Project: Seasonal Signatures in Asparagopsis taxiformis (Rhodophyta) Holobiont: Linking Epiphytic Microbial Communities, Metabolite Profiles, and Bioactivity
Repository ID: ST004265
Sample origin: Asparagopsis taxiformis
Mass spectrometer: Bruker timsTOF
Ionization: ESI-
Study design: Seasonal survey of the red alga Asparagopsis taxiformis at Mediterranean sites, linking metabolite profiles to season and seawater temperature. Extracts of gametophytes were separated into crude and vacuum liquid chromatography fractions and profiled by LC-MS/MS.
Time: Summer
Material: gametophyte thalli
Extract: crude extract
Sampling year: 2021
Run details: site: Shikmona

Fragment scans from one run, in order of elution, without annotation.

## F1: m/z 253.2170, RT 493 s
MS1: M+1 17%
#M/Z;relative abundance
253.2170;1.000
174.8097;0.008

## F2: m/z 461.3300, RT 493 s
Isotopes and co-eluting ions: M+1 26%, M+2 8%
#M/Z;relative abundance
461.3298;1.000
292.1108;0.088
253.2146;0.096
191.1046;0.083
126.9045;0.165

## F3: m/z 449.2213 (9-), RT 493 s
#M/Z;relative abundance
451.3264;0.343
364.1858;0.336
126.9055;1.000

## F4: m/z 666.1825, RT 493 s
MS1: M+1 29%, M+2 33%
#M/Z;relative abundance
608.3914;0.034
539.2018;0.057
126.9048;1.000

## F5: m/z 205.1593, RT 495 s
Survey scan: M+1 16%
#M/Z;relative abundance
205.1593;1.000
189.1276;0.023

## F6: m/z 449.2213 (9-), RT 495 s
#M/Z;relative abundance
407.2600;0.232
126.9049;1.000

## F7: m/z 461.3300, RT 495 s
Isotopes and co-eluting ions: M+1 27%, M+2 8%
#M/Z;relative abundance
461.3303;1.000
253.2196;0.085
126.9033;0.258

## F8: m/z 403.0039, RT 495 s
#M/Z;relative abundance
227.1975;0.816
123.0438;1.000
100.7392;0.755

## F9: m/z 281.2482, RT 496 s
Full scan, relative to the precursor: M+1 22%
#M/Z;relative abundance
281.2501;1.000

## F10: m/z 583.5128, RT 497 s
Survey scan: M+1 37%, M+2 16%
#M/Z;relative abundance
254.2206;0.196
253.2167;1.000
126.9044;0.142

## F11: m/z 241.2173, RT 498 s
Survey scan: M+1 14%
#M/Z;relative abundance
241.2171;1.000

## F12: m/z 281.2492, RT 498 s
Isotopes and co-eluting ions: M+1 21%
#M/Z;relative abundance
281.2481;1.000

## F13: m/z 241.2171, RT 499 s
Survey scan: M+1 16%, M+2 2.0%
#M/Z;relative abundance
241.2180;1.000

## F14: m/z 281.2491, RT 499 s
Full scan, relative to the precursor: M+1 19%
#M/Z;relative abundance
281.2489;1.000

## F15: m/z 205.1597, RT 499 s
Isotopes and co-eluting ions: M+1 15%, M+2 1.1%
#M/Z;relative abundance
205.1596;1.000
189.1271;0.057

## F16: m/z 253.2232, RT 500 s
#M/Z;relative abundance
253.2171;1.000
253.1782;0.022

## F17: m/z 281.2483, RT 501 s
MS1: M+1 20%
#M/Z;relative abundance
281.2480;1.000

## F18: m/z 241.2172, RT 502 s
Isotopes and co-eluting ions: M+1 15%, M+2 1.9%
#M/Z;relative abundance
241.2170;1.000

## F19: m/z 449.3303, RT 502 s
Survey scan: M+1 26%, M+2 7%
#M/Z;relative abundance
449.3302;1.000
413.1763;0.064
363.1851;0.081
126.9040;0.103

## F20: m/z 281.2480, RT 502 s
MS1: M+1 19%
#M/Z;relative abundance
281.2475;1.000

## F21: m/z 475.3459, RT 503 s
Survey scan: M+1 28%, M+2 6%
#M/Z;relative abundance
475.3453;1.000
280.1711;0.069
126.9047;0.152

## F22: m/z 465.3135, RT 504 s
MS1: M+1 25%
#M/Z;relative abundance
465.3132;0.566
407.2649;1.000
389.2555;0.622
126.9049;0.143

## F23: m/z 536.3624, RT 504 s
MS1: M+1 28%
#M/Z;relative abundance
536.3652;0.715
475.3792;0.094
216.8320;0.085
126.9050;1.000

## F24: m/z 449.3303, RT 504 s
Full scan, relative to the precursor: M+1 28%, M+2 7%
#M/Z;relative abundance
449.3297;1.000
363.1840;0.146

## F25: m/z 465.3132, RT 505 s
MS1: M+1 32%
#M/Z;relative abundance
465.3135;1.000
408.2591;0.054
407.2649;0.526
405.2919;0.037
389.2542;0.276
303.2306;0.066
126.9046;0.061

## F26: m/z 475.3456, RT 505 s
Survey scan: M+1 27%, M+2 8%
#M/Z;relative abundance
475.3458;1.000
283.2657;0.187
126.9039;0.404

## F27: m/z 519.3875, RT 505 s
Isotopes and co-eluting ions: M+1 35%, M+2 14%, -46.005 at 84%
#M/Z;relative abundance
481.2989;0.075
473.3889;0.144
473.3725;0.095
126.9045;1.000

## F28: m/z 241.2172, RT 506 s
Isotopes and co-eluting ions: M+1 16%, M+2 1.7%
#M/Z;relative abundance
241.2189;1.000

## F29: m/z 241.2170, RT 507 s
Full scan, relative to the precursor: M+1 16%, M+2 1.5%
#M/Z;relative abundance
241.2174;1.000

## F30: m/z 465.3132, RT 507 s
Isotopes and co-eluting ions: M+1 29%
#M/Z;relative abundance
465.3127;1.000
407.2653;0.381
389.2550;0.137
304.2357;0.043
303.2368;0.045
152.9958;0.065
126.9046;0.087

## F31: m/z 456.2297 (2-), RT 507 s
#M/Z;relative abundance
704.9280;0.732
456.2313;0.857
409.2630;0.732
407.2646;0.786
225.1992;0.661
126.9039;1.000

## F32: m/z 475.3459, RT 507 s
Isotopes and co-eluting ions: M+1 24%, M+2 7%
#M/Z;relative abundance
475.3469;1.000
473.3851;0.257
283.2626;0.236
219.0894;0.163
190.0730;0.115

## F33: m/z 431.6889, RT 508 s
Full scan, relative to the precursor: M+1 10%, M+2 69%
#M/Z;relative abundance
431.6866;1.000
126.9054;0.281

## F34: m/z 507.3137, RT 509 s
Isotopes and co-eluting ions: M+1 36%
#M/Z;relative abundance
485.7732;0.065
311.2889;0.068
310.2849;0.257
309.2796;1.000
284.2585;0.070
165.0152;0.065
126.9043;0.259

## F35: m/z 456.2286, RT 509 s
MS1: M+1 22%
#M/Z;relative abundance
126.9058;1.000

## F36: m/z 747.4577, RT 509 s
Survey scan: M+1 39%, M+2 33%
#M/Z;relative abundance
747.4604;0.186
712.4772;0.060
711.4846;0.176
126.9050;1.000
112.9841;0.083

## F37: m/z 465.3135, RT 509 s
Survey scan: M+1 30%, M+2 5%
#M/Z;relative abundance
465.3138;1.000
408.2676;0.034
407.2652;0.607
405.2834;0.041
389.2555;0.463
303.2323;0.046
126.9049;0.103

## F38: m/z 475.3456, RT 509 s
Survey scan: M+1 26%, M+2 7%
#M/Z;relative abundance
475.3456;1.000
457.3468;0.028
283.2614;0.029
149.0728;0.029
126.9049;0.056

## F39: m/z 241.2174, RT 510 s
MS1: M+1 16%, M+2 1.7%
#M/Z;relative abundance
241.2169;1.000
223.2067;0.021

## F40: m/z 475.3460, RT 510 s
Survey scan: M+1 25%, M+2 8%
#M/Z;relative abundance
475.3458;1.000
473.3865;0.028
436.7220;0.020
250.1065;0.019
126.9038;0.026

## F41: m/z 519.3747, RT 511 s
#M/Z;relative abundance
519.3713;0.688
473.3905;0.619
473.3797;0.413
460.2805;0.244
285.2209;0.231
279.2334;0.363
126.9042;1.000

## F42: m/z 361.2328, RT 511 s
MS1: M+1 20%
#M/Z;relative abundance
341.2668;1.000

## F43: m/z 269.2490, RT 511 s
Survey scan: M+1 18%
#M/Z;relative abundance
269.2499;1.000

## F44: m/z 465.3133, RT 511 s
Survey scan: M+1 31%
#M/Z;relative abundance
465.3116;1.000
408.2616;0.050
407.2657;0.830
389.2542;0.296
126.9045;0.124

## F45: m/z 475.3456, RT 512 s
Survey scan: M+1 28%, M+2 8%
#M/Z;relative abundance
475.3449;1.000
473.3829;0.044
355.0048;0.030
126.9062;0.032

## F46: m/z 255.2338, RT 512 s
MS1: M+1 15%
#M/Z;relative abundance
255.2343;1.000
254.2237;0.129

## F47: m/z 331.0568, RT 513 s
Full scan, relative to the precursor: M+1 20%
#M/Z;relative abundance
331.0553;0.593
329.2875;1.000
313.2549;0.144
126.9051;0.866

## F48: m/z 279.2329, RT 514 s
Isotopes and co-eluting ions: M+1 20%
#M/Z;relative abundance
279.2540;0.030
279.2326;1.000

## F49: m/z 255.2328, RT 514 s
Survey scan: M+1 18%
#M/Z;relative abundance
255.2327;1.000
254.2208;0.112

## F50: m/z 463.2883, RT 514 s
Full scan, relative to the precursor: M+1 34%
#M/Z;relative abundance
463.2881;1.000
419.2567;0.051
126.9054;0.073

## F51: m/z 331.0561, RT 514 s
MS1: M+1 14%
#M/Z;relative abundance
331.0557;0.812
329.2903;0.740
314.2537;0.359
126.9048;1.000

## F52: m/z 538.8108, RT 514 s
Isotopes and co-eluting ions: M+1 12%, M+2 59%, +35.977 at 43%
#M/Z;relative abundance
477.3970;0.406
311.2994;0.385
172.8369;0.594
126.9058;1.000

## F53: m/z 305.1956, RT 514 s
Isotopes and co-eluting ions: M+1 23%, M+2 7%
#M/Z;relative abundance
305.1961;0.382
290.1711;0.094
289.1666;0.549
220.0864;0.260
219.0878;1.000

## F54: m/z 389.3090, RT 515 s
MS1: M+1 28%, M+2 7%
#M/Z;relative abundance
227.2010;1.000

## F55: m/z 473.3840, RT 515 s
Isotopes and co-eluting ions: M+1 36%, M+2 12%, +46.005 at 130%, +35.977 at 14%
#M/Z;relative abundance
473.3857;1.000
387.2752;0.684
283.2574;0.406
219.0882;0.361
126.9038;0.722

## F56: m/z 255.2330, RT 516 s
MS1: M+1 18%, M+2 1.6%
#M/Z;relative abundance
255.2336;1.000
254.2195;0.068

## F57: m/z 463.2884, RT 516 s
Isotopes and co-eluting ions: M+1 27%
#M/Z;relative abundance
463.2870;1.000
126.9058;0.291

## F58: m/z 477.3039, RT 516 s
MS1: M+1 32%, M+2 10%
#M/Z;relative abundance
477.3034;1.000
475.3463;0.166

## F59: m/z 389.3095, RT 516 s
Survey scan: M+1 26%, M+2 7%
#M/Z;relative abundance
329.2851;1.000

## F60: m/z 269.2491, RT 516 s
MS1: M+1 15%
#M/Z;relative abundance
269.2497;1.000
268.2361;0.259

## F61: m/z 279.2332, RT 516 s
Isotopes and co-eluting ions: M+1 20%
#M/Z;relative abundance
279.2338;1.000

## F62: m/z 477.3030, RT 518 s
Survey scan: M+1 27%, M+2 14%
#M/Z;relative abundance
477.3065;1.000
475.3417;0.210
378.8478;0.163
350.7724;0.156
126.9061;0.245

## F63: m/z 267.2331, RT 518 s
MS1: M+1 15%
#M/Z;relative abundance
267.2341;1.000
